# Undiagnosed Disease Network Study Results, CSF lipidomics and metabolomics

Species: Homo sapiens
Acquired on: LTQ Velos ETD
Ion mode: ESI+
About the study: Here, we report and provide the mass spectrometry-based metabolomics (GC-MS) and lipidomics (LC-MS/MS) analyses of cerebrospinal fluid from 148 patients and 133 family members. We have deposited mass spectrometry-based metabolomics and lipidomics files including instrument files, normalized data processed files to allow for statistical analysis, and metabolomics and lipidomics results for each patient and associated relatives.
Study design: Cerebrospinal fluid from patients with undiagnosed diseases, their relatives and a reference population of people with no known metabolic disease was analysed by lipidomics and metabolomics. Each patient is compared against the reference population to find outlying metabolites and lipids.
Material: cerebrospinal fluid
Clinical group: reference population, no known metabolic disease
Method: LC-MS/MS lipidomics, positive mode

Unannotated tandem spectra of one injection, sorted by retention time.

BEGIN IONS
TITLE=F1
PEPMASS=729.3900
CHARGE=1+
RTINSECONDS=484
670.4162 100
671.3527 20
669.5053 18
END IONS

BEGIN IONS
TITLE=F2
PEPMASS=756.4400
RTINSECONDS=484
669.3337 100
613.2709 48
756.4410 14
670.3395 14
369.1837 13
614.2731 6
557.2163 5
525.1719 2
558.2117 2
427.7549 2
181.0288 2
352.0196 2
END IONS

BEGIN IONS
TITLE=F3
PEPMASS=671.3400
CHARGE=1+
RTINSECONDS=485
614.2748 100
370.1872 89
369.1841 65
615.2771 65
558.2120 59
671.3401 37
371.1897 30
559.2142 30
314.1245 24
313.1211 24
181.0267 23
557.2081 15
613.2704 12
283.1104 10
284.1138 9
245.0947 8
315.1267 6
182.0301 5
246.0978 5
189.0318 4
227.0477 4
502.1490 3
END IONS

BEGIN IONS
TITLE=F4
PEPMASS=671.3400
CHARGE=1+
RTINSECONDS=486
614.3789 100
615.1730 30
613.7512 28
558.2296 5
370.2150 5
369.2328 4
END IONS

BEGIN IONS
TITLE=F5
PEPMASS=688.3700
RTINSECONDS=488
184.0740 100
613.2569 27
606.6481 19
593.0560 19
603.2728 19
413.3533 19
98.8521 19
91.0462 18
242.2678 18
93.8635 16
END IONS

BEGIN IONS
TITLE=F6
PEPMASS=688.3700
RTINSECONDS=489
671.4153 100
670.5308 5
629.4659 2
END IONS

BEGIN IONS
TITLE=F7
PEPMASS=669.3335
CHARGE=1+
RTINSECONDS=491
369.1841 100
613.2712 97
557.2078 55
669.3346 45
313.1212 30
181.0267 16
283.1103 12
245.0948 7
501.1458 4
383.1995 3
227.0476 3
339.1729 3
189.0318 3
353.1885 2
END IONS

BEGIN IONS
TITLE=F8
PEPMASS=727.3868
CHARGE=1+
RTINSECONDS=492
669.3338 100
613.2698 85
369.1847 37
557.2077 12
727.3846 7
180.8616 7
372.3847 6
492.2964 6
695.4663 6
602.6533 5
221.0221 5
700.7517 5
381.7654 5
165.9205 5
554.2239 5
END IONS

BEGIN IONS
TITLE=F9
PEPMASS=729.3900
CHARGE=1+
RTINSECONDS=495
670.3318 100
671.3494 54
669.3694 17
END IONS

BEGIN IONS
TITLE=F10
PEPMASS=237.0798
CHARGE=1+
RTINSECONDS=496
219.2338 100
179.2066 12
109.1126 9
209.1664 9
195.2209 8
191.1198 7
104.1304 6
137.0850 5
149.1674 5
151.1385 4
105.1188 3
159.0958 3
220.0488 2
123.1033 2
167.1498 2
181.1927 2
END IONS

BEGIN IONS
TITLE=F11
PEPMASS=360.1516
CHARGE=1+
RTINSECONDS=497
343.1855 100
311.1708 32
342.3328 15
150.1045 8
287.1865 7
325.2148 7
301.2503 7
328.3143 6
315.3035 5
275.1378 5
249.9261 4
195.2273 4
299.3668 4
344.9396 4
300.3206 3
302.2539 3
151.0305 3
256.1510 3
327.1819 3
231.0322 3
116.1478 2
229.2193 2
END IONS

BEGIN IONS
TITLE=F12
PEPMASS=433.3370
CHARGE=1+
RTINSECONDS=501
223.1512 100
401.3632 59
415.4604 34
400.4056 21
373.3578 15
205.1443 13
206.1466 11
414.4196 11
166.0929 8
133.1116 7
372.4156 5
433.3355 5
167.0850 4
222.2731 3
163.1348 2
416.2468 2
END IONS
